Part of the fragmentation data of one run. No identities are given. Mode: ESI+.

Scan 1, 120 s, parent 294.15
84.0812 43 | 109.0764 46 | 110.0603 46 | 140.1067 37 | 180.0766 112 | 181.0837 31
206.0923 240 | 210.1236 43 | 236.1391 101 | 248.1757 50 | 266.1853 57 | 276.1703 999
277.1732 81

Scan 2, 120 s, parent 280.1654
84.0812 333 | 109.0762 45 | 112.0759 57 | 126.1025 30 | 144.1019 43 | 182.0922 68
220.1437 37 | 248.1391 765 | 249.1418 63 | 252.1703 267 | 253.1734 24 | 262.1546 50
280.1652 999

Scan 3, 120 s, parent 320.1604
84.0812 164 | 126.1027 43 | 184.0967 27 | 192.1130 41 | 206.1286 53 | 209.0919 36
220.1078 34 | 230.1286 29 | 245.1521 42 | 246.1597 79 | 248.1027 862 | 249.1056 52
258.1603 69 | 274.1549 37 | 276.1703 717 | 277.1736 58 | 292.1652 204 | 320.1601 999

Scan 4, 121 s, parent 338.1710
84.0812 126 | 126.1026 91 | 133.0648 100 | 166.0974 60 | 177.0550 61 | 194.0924 102
206.1286 86 | 212.1027 63 | 248.1757 165 | 258.1598 366 | 274.1543 71 | 276.1704 999
277.1731 73 | 284.1396 86 | 292.1651 130 | 302.1498 100 | 320.1626 127 | 338.1720 811

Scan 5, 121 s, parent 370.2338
84.0812 189 | 126.1026 252 | 138.1026 178 | 144.1131 106 | 152.0817 116 | 164.0818 61
166.0976 70 | 167.1179 51 | 182.1287 84 | 184.1077 115 | 268.1656 207 | 277.1732 69
278.1846 44 | 308.1964 299 | 334.2123 217 | 352.1856 47 | 352.2229 488 | 370.2336 999

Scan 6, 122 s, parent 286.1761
84.0813 54 | 99.0808 379 | 126.1027 422 | 129.0545 51 | 156.0767 44 | 158.1290 43
170.0925 82 | 180.1131 591 | 196.1078 76 | 212.1033 34 | 222.1236 999 | 223.1272 64
228.1340 35 | 236.1391 126 | 254.1496 438 | 255.1533 42 | 268.1647 65 | 286.1799 50

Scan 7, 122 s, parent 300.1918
58.0656 55 | 84.0810 112 | 85.0652 189 | 113.0963 536 | 114.0917 137 | 126.1026 470
129.0911 98 | 144.1131 406 | 170.0921 113 | 188.1027 241 | 208.1437 59 | 211.1070 135
240.1705 180 | 254.1496 689 | 258.1350 73 | 264.1707 103 | 282.1811 183 | 300.1915 999

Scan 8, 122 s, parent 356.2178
83.0859 90 | 84.0811 109 | 85.0653 39 | 109.0763 40 | 111.0805 41 | 114.0916 46
126.1026 400 | 129.0910 309 | 142.0974 152 | 180.1492 58 | 208.1443 211 | 226.1546 675
227.1583 33 | 231.1223 91 | 264.1701 300 | 272.1597 98 | 338.2072 80 | 356.2177 999

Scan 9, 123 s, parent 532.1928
84.0812 601 | 126.1026 999 | 152.0821 34 | 178.1339 35 | 233.0444 31 | 250.0705 51
251.0548 241 | 287.0909 39 | 315.0841 50 | 316.0929 54 | 319.0800 34 | 340.1292 101
358.1389 193 | 376.1511 113 | 407.0970 56 | 514.1801 54 | 532.1926 103

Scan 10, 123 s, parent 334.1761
109.0762 44 | 164.0818 152 | 191.0701 354 | 256.1442 444 | 257.1514 165 | 274.1545 47
284.1391 999 | 285.1421 84 | 316.1653 422 | 317.1678 38 | 334.1756 70

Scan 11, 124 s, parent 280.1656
84.0813 482 | 99.0806 21 | 109.0763 97 | 126.1027 157 | 127.0756 74 | 152.0818 48
155.0701 19 | 234.1601 53 | 248.1393 102 | 252.1704 85 | 262.1548 90 | 280.1654 999

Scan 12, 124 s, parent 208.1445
57.0706 9 | 64.0581 15 | 72.0814 147 | 84.0812 53 | 99.0920 16 | 109.0763 51
163.1229 95 | 165.1276 10 | 166.0977 9 | 166.1339 16 | 180.1494 161 | 181.1551 16
184.9693 23 | 190.0972 9 | 191.1181 16 | 203.9379 9 | 205.1211 28 | 208.1444 999

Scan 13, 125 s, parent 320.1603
84.0812 198 | 126.1027 134 | 164.0821 42 | 169.0860 64 | 192.1133 32 | 204.1130 56
205.1209 395 | 243.1366 82 | 246.1600 255 | 248.1029 32 | 248.1758 71 | 256.1443 43
258.1599 242 | 274.1548 665 | 275.1582 49 | 276.1703 86 | 302.1494 89 | 320.1603 999

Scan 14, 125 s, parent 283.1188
67.0548 51 | 84.0811 60 | 109.0763 21 | 114.0916 15 | 126.1027 93 | 152.0820 16
194.1287 18 | 198.1312 15 | 216.0774 18 | 217.0719 212 | 217.0929 8 | 218.0745 11
224.9269 8 | 248.0816 15 | 256.1433 28 | 266.0923 173 | 267.1133 19 | 283.1187 999

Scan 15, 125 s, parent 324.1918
84.0812 266 | 110.0964 41 | 112.1125 49 | 114.0914 87 | 126.1028 54 | 140.1074 42
142.0977 51 | 156.1016 50 | 208.1083 72 | 220.1809 51 | 224.1392 46 | 240.1344 30
246.1602 38 | 248.1755 71 | 264.1700 92 | 292.1652 428 | 293.1684 35 | 324.1916 999

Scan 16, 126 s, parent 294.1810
84.0812 999 | 126.1028 59 | 127.0502 151 | 183.1128 46 | 206.1292 34 | 210.1237 44
211.1076 207 | 234.9877 50 | 276.1703 36 | 294.1809 671

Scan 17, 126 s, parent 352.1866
79.0216 32 | 84.0813 76 | 126.1027 66 | 192.0764 116 | 206.1289 37 | 210.0872 999
211.0907 46 | 224.1024 65 | 226.1546 85 | 260.1396 30 | 273.9256 32 | 274.1541 31
292.1653 61 | 334.1758 562 | 335.1784 60 | 352.1862 108

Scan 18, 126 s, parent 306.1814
84.0812 46 | 109.0761 15 | 126.1025 21 | 138.0912 22 | 178.0975 14 | 204.1125 36
210.0871 23 | 228.9282 20 | 246.1596 15 | 246.9384 21 | 260.1390 42 | 260.1748 19
274.1548 25 | 276.1704 161 | 277.1736 17 | 288.1705 155 | 289.1732 16 | 306.1808 999

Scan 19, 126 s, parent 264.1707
58.0658 40 | 84.0811 40 | 121.0649 86 | 126.1027 577 | 163.0867 43 | 246.1599 999
247.1632 93 | 264.1703 278

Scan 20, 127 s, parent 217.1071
55.0549 102 | 83.0497 198 | 85.0653 57 | 87.0444 59 | 89.0238 44 | 89.0601 82
101.0601 151 | 111.0443 660 | 127.0755 70 | 129.0547 60 | 155.0702 999 | 156.0737 53
157.0108 157 | 173.0808 396 | 208.1443 52 | 217.1070 192

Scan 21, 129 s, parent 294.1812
84.0812 100 | 97.0650 58 | 126.1026 124 | 140.1070 34 | 166.0972 42 | 206.1647 49
210.1232 55 | 234.1597 345 | 248.1754 82 | 266.1863 55 | 276.1702 999 | 277.1737 88
294.1808 926

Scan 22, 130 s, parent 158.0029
55.9351 315 | 72.9378 47 | 78.9975 187 | 88.9688 55 | 90.9481 63 | 97.0080 286
106.9923 999 | 107.9507 65 | 114.9718 42 | 115.9642 53 | 116.0054 68 | 117.9350 32
125.0026 967 | 125.9610 30 | 128.9509 387 | 135.9454 179 | 146.9613 98 | 153.9559 53

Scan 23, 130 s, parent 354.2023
58.0659 228 | 64.0489 164 | 84.0449 70 | 84.0813 843 | 114.0918 92 | 126.1031 130
154.0862 46 | 183.0762 154 | 208.1447 162 | 239.1029 107 | 265.1184 78 | 271.1284 223
278.1862 57 | 294.1810 502 | 308.1604 321 | 322.1771 62 | 336.1937 114 | 354.2023 999

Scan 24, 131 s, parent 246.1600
85.0654 33 | 126.1026 50 | 162.1024 811 | 163.1062 52 | 167.9534 27 | 185.9646 41
186.9267 28 | 202.1337 572 | 203.1372 43 | 228.1497 25 | 246.1599 999

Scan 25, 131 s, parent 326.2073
64.0014 30 | 69.0340 19 | 72.0814 13 | 85.0653 15 | 142.0975 49 | 182.1288 26
210.1237 135 | 226.1549 92 | 227.1584 7 | 242.1498 219 | 243.1522 11 | 250.1547 11
270.1454 8 | 282.1809 55 | 294.1810 56 | 308.1965 132 | 309.1992 11 | 326.2073 999

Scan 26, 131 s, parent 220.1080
67.0547 20 | 84.0449 29 | 84.0812 93 | 109.0763 334 | 110.0603 65 | 110.0796 13
112.0395 240 | 134.9560 16 | 137.0345 33 | 147.0916 15 | 154.0611 56 | 174.1028 15
175.0865 71 | 192.1130 157 | 193.1162 12 | 202.0971 24 | 203.0815 37 | 220.1080 999

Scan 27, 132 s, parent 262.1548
84.0812 83 | 108.0811 35 | 109.0762 52 | 110.0602 52 | 110.0967 31 | 111.0807 37
126.0913 34 | 137.0710 48 | 179.0816 37 | 192.1500 48 | 204.1130 120 | 216.1494 52
220.1443 999 | 221.1475 77 | 234.1596 64 | 244.1445 94 | 262.1548 793

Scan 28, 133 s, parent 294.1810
84.0812 51 | 204.1139 62 | 206.1261 31 | 220.1443 505 | 221.1473 33 | 234.1597 73
244.1440 56 | 262.1547 999 | 263.1584 64 | 275.1581 48 | 276.1703 54 | 294.1808 153

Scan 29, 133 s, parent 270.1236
67.0545 12 | 99.0808 58 | 114.0918 25 | 126.1029 11 | 178.1337 8 | 203.0811 10
204.0767 154 | 205.0794 10 | 238.1551 36 | 242.1863 11 | 253.0969 120 | 254.1007 14
270.1235 999

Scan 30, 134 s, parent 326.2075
69.0341 17 | 84.0811 12 | 85.0651 15 | 114.0917 13 | 142.0976 51 | 182.1287 28
210.1236 123 | 226.1549 90 | 238.1188 12 | 242.1498 224 | 250.1560 10 | 282.1810 51
293.1687 16 | 294.1803 61 | 308.1967 201 | 309.1991 16 | 326.2072 999

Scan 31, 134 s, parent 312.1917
58.0659 66 | 84.0812 999 | 85.0652 89 | 87.0446 47 | 96.0810 48 | 99.0807 72
109.0653 86 | 114.0916 35 | 126.1026 131 | 133.1017 40 | 141.0909 308 | 169.0855 46
228.1341 93 | 252.1698 47 | 262.1550 52 | 280.1651 228 | 294.1825 65 | 312.1922 399

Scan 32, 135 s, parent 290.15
84.0813 67 | 109.0761 39 | 192.1128 73 | 216.1494 180 | 220.1080 999 | 221.1114 68
244.1441 188 | 246.1600 55 | 262.1555 38 | 290.1501 125

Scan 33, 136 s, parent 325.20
84.0812 158 | 142.0975 36 | 180.1131 144 | 204.1135 36 | 206.1287 126 | 210.1237 74
218.1652 49 | 226.1549 55 | 242.1499 150 | 246.1600 609 | 247.1632 195 | 264.1703 71
274.1548 270 | 275.1582 94 | 292.1653 999 | 293.1685 395 | 294.1783 39 | 308.1967 94

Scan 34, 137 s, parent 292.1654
84.0813 135 | 110.0603 57 | 110.0968 53 | 114.0915 60 | 126.1027 54 | 138.0915 53
180.1130 187 | 204.1129 96 | 205.1209 145 | 206.1286 233 | 218.1650 114 | 232.1444 103
246.1600 999 | 247.1634 83 | 264.1703 101 | 274.1548 409 | 275.1580 51 | 292.1653 968

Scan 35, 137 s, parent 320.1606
64.9307 30 | 122.0966 35 | 168.1017 31 | 204.1132 331 | 205.1208 140 | 243.1365 437
244.1395 32 | 258.1600 999 | 259.1630 91 | 274.1548 745 | 275.1580 62 | 320.1603 561

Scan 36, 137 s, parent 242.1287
67.0547 15 | 84.9601 10 | 161.0708 12 | 176.0818 74 | 192.0765 10 | 195.1323 11
197.1073 78 | 198.1101 6 | 199.0869 25 | 200.0815 23 | 213.1022 8 | 214.1334 6
215.1179 6 | 225.1021 122 | 226.1055 9 | 242.1286 999

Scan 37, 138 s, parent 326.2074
69.0340 14 | 84.0812 62 | 85.0652 12 | 99.0805 12 | 126.1029 19 | 142.0975 61
170.0924 12 | 180.1133 13 | 182.1284 31 | 210.1235 114 | 226.1547 145 | 242.1497 225
250.1556 13 | 282.1811 52 | 293.1676 18 | 294.1809 50 | 308.1965 127 | 326.2072 999

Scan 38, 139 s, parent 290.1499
84.0813 37 | 109.0763 80 | 178.0975 877 | 179.1044 79 | 220.1083 49 | 232.1083 35
246.1600 65 | 262.1550 100 | 272.1399 32 | 290.1499 999

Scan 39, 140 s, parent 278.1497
149.0235 16 | 189.1263 32 | 190.1338 482 | 191.1375 29 | 194.1285 16 | 214.1336 54
217.1206 39 | 218.1287 43 | 232.1444 54 | 234.1602 24 | 242.1286 46 | 260.1392 280
261.1428 25 | 278.1498 999

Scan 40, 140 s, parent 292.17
114.0916 56 | 204.1131 201 | 205.1209 127 | 208.1078 30 | 246.1600 155 | 274.1548 999
275.1584 97

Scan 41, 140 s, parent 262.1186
67.0549 32 | 110.0604 28 | 149.0711 27 | 150.0661 82 | 173.1073 34 | 174.1026 57
188.1186 35 | 190.1338 588 | 191.1371 46 | 192.1124 26 | 196.0717 56 | 216.1131 837
217.1166 72 | 218.1287 331 | 234.1236 322 | 235.1271 25 | 262.1185 999

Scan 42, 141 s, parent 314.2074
69.0704 41 | 83.0860 429 | 84.0813 105 | 109.0762 46 | 111.0806 170 | 126.1026 215
127.0866 51 | 143.1066 999 | 144.1129 147 | 153.0182 179 | 171.1013 153 | 207.1129 83
230.0914 41 | 264.1704 272 | 282.1808 171 | 296.1419 56 | 296.1961 264 | 314.2072 605

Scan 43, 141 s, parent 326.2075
69.0340 18 | 84.0813 28 | 85.0651 25 | 99.0807 25 | 114.0915 61 | 126.1026 21
142.0974 61 | 182.1284 26 | 210.1235 132 | 226.1548 100 | 238.1182 9 | 242.1497 280
250.1540 9 | 270.1445 16 | 282.1809 69 | 294.1811 51 | 308.1955 57 | 326.2072 999

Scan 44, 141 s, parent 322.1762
84.0812 236 | 109.0651 85 | 110.0603 48 | 126.1023 36 | 141.0909 109 | 180.1129 71
220.1080 59 | 234.1238 102 | 244.1443 792 | 245.1476 64 | 246.1597 88 | 258.1597 64
260.1751 72 | 272.1391 248 | 276.1705 319 | 290.1490 60 | 304.1654 253 | 322.1760 999

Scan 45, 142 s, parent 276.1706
84.0811 18 | 111.0556 16 | 166.0973 16 | 192.1129 261 | 193.1160 16 | 206.1284 10
210.0872 19 | 220.1078 237 | 221.1107 14 | 230.1286 17 | 248.1755 55 | 258.1234 10
276.1703 999

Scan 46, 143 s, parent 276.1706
84.0811 21 | 111.0555 20 | 166.0975 17 | 192.0774 10 | 192.1129 304 | 193.1165 45
206.1282 11 | 210.0872 20 | 220.1078 258 | 221.1112 50 | 248.1755 52 | 249.1789 14
276.1703 999

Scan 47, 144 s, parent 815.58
585.4586 6 | 815.5810 999

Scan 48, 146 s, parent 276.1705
84.0813 18 | 111.0554 8 | 166.0968 8 | 192.1131 242 | 193.1165 18 | 210.0875 17
220.1079 234 | 221.1109 14 | 248.1759 44 | 276.1704 999

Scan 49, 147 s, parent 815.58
80.8888 6 | 95.9296 6 | 138.0805 7 | 147.0742 6 | 178.1881 7 | 523.8031 8
815.5801 999

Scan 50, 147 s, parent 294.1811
81.0703 35 | 84.0812 77 | 109.0651 285 | 109.0760 57 | 126.1025 32 | 141.0909 999
142.0943 35 | 152.0819 36 | 154.0862 34 | 169.0858 124 | 206.1287 58 | 234.1602 69
262.1548 194 | 276.1701 72 | 294.1809 135

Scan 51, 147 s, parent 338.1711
64.0510 33 | 73.0653 170 | 84.0812 56 | 101.0599 67 | 109.0762 51 | 114.0915 49
126.1026 194 | 177.0544 50 | 218.0922 168 | 220.1078 999 | 221.1108 58 | 244.1441 229
247.0236 99 | 272.1388 87 | 304.1649 102

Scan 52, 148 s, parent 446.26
84.0812 310 | 192.1129 229 | 193.1164 38 | 206.1286 999 | 207.1359 898 | 208.1422 244
209.1475 33 | 226.1547 32 | 232.1441 62 | 274.1909 116 | 275.1942 36 | 317.1968 260
318.2000 102

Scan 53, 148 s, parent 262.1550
84.0811 82 | 108.0809 39 | 109.0762 55 | 110.0604 42 | 110.0966 34 | 111.0805 37
126.0912 32 | 137.0707 49 | 192.1504 34 | 204.1129 122 | 205.1208 32 | 216.1490 59
220.1441 999 | 221.1474 71 | 234.1596 57 | 244.1442 78 | 262.1546 818

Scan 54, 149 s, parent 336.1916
64.0320 73 | 84.0811 119 | 114.0917 61 | 124.1121 131 | 126.1026 167 | 210.1235 36
221.1161 40 | 224.1391 99 | 225.1460 77 | 232.1812 72 | 260.1755 999 | 261.1789 68
276.1704 677 | 277.1735 52 | 318.1807 406 | 319.1820 48 | 336.1912 403

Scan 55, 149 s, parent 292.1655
84.0812 78 | 109.0762 30 | 110.0602 38 | 110.0966 33 | 180.1130 131 | 204.1128 41
206.1286 145 | 208.1445 21 | 218.1650 49 | 246.1599 689 | 247.1632 105 | 264.1705 102
274.1547 269 | 275.1575 26 | 292.1653 999

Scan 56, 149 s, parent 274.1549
84.0812 72 | 110.0966 37 | 204.1131 32 | 218.1650 101 | 246.1599 999 | 247.1631 80
256.1441 35 | 274.1548 662

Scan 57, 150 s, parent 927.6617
64.5499 18 | 927.6611 999

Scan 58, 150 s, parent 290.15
84.0812 119 | 109.0763 31 | 110.0967 42 | 218.1650 43 | 220.1079 84 | 244.1442 102
246.1600 999 | 247.1633 89 | 290.1497 58

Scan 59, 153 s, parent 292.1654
84.0812 30 | 99.0807 33 | 110.0602 21 | 127.0753 24 | 138.0913 16 | 166.0974 171
180.1133 77 | 204.1131 25 | 205.1206 34 | 206.1284 82 | 218.1655 30 | 246.1600 368
247.1633 41 | 264.1701 59 | 274.1549 215 | 275.1583 21 | 292.1653 999

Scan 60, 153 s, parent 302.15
62.0191 41 | 84.0812 146 | 96.0811 68 | 109.0763 96 | 114.0916 755 | 115.0951 32
126.1023 42 | 166.0862 647 | 167.0893 31 | 177.0545 34 | 205.1208 84 | 209.1645 57
232.1081 47 | 232.1329 43 | 246.1596 56 | 260.1268 42 | 274.1545 102 | 302.1496 999

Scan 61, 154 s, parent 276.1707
84.0811 43 | 109.0759 5 | 111.0554 26 | 140.1068 6 | 167.1174 21 | 192.1129 131
220.1078 117 | 231.1486 14 | 248.1756 77 | 249.1789 6 | 258.1585 31 | 276.1702 999

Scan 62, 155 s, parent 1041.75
1040.7450 891 | 1041.7473 999

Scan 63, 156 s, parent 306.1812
84.0812 98 | 109.0762 40 | 138.0913 187 | 190.0977 41 | 204.1130 182 | 205.1207 340
206.0928 52 | 206.1257 37 | 207.1000 39 | 208.1077 99 | 218.1645 50 | 246.1598 429
261.1787 140 | 262.1550 153 | 274.1546 999 | 275.1577 90 | 278.1859 62 | 306.1803 454

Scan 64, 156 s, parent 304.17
248.1026 226 | 260.1754 999 | 261.1785 89

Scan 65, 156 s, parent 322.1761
84.0812 61 | 124.1120 132 | 126.1026 180 | 180.1131 42 | 220.1439 59 | 232.1806 85
258.1605 27 | 260.1754 909 | 261.1789 57 | 262.1542 146 | 276.1703 895 | 277.1736 78
294.1813 57 | 304.1651 53 | 322.1763 999

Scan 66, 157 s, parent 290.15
84.0811 56 | 109.0761 71 | 114.0914 94 | 135.0552 63 | 138.0915 32 | 161.0706 43
164.0824 35 | 178.0972 967 | 179.1049 131 | 204.1129 38 | 220.1082 29 | 232.1078 93
246.1605 32 | 262.1542 59 | 272.1391 47 | 290.1495 999

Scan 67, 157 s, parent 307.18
84.0811 55 | 166.0975 32 | 204.1129 255 | 205.1193 89 | 246.1598 193 | 247.1629 51
274.1546 999 | 275.1577 315 | 276.1702 539 | 280.2014 60 | 307.1837 70

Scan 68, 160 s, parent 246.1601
84.0812 337 | 109.0762 71 | 110.0967 172 | 123.0808 26 | 135.0917 37 | 138.0914 54
163.0864 40 | 167.9539 31 | 176.1431 58 | 180.1129 33 | 185.9642 44 | 186.9273 51
201.1390 39 | 204.1131 73 | 214.1337 50 | 218.1649 142 | 229.1340 37 | 246.1599 999

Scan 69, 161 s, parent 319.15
84.0812 32 | 258.1234 92 | 259.1274 36 | 260.1027 221 | 261.1096 230 | 262.1136 52
272.1389 46 | 275.1262 558 | 276.1332 999 | 277.1369 293 | 319.1476 49

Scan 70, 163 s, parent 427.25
114.0920 61 | 126.1032 39 | 192.1137 999 | 193.1172 52 | 204.1140 36 | 208.1451 336
218.1651 51 | 258.1606 39 | 328.1779 108 | 344.1720 31 | 427.2465 997

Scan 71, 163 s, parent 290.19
99.0811 313 | 192.1137 135 | 216.1500 213 | 228.1501 153 | 230.1299 42 | 232.1450 301
244.1450 403 | 245.1486 36 | 254.1292 71 | 257.1169 52 | 258.1606 151 | 272.1399 999
273.1435 99 | 290.1868 226

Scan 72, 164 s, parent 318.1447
65.0301 37 | 84.0810 37 | 166.0973 37 | 258.1231 102 | 260.1019 211 | 261.1099 177
272.1382 71 | 275.1254 612 | 276.1331 999 | 277.1355 83 | 318.1446 132

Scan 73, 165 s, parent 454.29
96.0808 35 | 114.0912 269 | 126.1021 35 | 142.0970 60 | 209.1643 36 | 226.1541 999
227.1569 70 | 228.1587 45 | 436.2768 35 | 454.2896 122

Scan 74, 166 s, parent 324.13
67.0546 16 | 204.1131 12 | 223.0861 11 | 243.0759 17 | 246.1594 34 | 258.0867 150
259.0904 13 | 264.0887 18 | 274.1545 60 | 279.1122 43 | 281.0914 39 | 291.1353 18
295.1062 9 | 306.1825 78 | 307.1071 289 | 308.1098 33 | 309.1088 12 | 324.1336 999

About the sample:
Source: Euphorbiaceae
MS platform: Q-Exactive Plus
Study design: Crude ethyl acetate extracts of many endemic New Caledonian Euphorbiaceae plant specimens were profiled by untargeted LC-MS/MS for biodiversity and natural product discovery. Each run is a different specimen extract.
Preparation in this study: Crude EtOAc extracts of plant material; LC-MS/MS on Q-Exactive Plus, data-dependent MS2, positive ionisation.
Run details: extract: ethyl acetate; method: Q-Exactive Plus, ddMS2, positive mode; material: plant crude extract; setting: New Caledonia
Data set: New Caledonian Euphorbiaceae part2
